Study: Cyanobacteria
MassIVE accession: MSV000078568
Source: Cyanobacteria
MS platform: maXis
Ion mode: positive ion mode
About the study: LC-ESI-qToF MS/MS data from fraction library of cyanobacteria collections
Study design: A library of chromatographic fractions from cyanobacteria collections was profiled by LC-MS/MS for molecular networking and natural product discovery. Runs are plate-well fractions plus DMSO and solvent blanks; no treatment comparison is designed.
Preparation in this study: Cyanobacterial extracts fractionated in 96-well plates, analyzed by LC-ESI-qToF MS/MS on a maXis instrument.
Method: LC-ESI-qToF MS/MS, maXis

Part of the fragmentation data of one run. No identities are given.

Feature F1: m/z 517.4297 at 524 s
131.0001:48.7  188.1024:64.0  193.0919:44.2  205.0827:50.5  245.2467:48.7  305.1326:43.2  319.2538:46.0  355.7290:49.5  357.1643:45.0  359.2938:64.0  366.2788:45.0  376.2875:44.2  391.2897:45.0  392.2824:50.5  415.2776:100.0  479.3750:73.9  499.3729:67.6  515.3705:45.0

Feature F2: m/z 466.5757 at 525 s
133.1042:70.6  137.1108:73.5  154.9847:64.7  193.0119:67.6  279.2303:67.6  295.1959:100.0  331.2126:66.2  339.2583:91.2  406.0198:70.6  420.2544:80.9  425.2015:70.6  427.3505:86.8  436.1296:63.3  445.3788:76.5  455.2328:89.7  463.7673:83.8  464.2784:70.6  464.3610:97.1

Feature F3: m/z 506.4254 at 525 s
137.0561:9.4  138.0636:16.5  139.0716:7.2  149.0177:5.4  223.1307:24.9  245.0817:5.3  300.1645:6.6  306.2395:100.0  307.2416:19.7  330.2391:6.6  339.1849:5.4  355.2077:5.2  390.2936:18.4  391.2999:15.1  415.3079:8.2  465.3387:7.0  503.8206:8.1  504.3992:6.6

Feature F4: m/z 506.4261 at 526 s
136.0478:3.7  137.0571:5.8  138.0665:5.5  139.0727:7.6  193.1209:5.3  211.8714:4.3  223.1291:30.5  224.1334:5.6  306.2387:100.0  307.2424:15.5  308.2442:3.9  330.2358:14.4  347.2805:3.8  390.2960:30.9  391.3004:5.4  436.3540:4.7  467.3439:6.1  468.8362:3.7

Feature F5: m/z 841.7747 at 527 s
432.3451:100.0  433.3471:37.8  434.3507:5.5  435.3622:13.7  436.3670:5.0

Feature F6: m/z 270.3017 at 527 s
115.9728:54.2  121.1035:57.8  140.9971:55.4  178.1706:50.6  213.1625:45.8  223.1690:100.0  224.1653:42.2  234.1489:53.0  254.8767:69.8

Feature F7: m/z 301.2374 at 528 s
117.1032:27.4  142.1268:18.3  177.1655:20.8  183.9795:22.3  189.1634:21.3  213.1309:24.4  213.1629:18.3  218.1988:18.3  223.1208:21.3  240.2447:35.0  257.2490:29.4  258.2492:100.0  275.1519:21.3  276.2391:23.9  283.1521:21.8  299.1580:20.8  299.2003:20.3  299.3014:22.8

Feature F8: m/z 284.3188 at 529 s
123.1139:22.1  126.9033:20.8  126.9862:22.5  130.1068:22.5  135.1212:24.7  137.1298:18.2  149.0933:22.9  151.1440:31.6  163.1471:20.3  185.0475:20.3  210.0480:18.6  224.1480:18.6  237.1190:22.1  247.2473:36.8  248.2413:19.1  266.2594:19.9  268.2990:33.8  282.2803:100.0

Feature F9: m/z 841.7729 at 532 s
226.9528:3.3  432.3442:100.0  433.3478:44.5  434.3485:7.9  435.3611:23.4  436.3614:5.5  838.5981:3.7

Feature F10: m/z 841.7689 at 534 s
226.9447:4.5  306.2402:3.3  400.3232:3.2  420.3438:5.2  432.3446:100.0  433.3479:35.2  434.3524:14.0  435.3612:14.9  436.3652:12.6

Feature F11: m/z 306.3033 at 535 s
137.1293:75.8  161.1269:60.3  165.9138:62.1  167.9967:62.1  169.0146:67.2  177.1624:63.8  180.0776:98.2  204.8589:86.2  205.1952:74.1  207.1699:100.0  236.8976:68.9  263.1528:72.4  273.2562:77.6  285.7090:87.9  286.1667:77.6  291.2628:62.1  294.8469:68.9  304.2600:89.6

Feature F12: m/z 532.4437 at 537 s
137.0596:5.8  138.0637:5.0  223.1297:27.7  224.1317:5.3  225.1468:4.4  332.2559:100.0  333.1459:3.9  333.2583:38.5  334.2606:4.8  343.1511:5.0  348.2474:10.4  374.3022:4.5  416.3125:27.9  417.3153:11.3  420.3437:5.3  463.2056:4.7  529.8175:5.3  530.3687:9.1
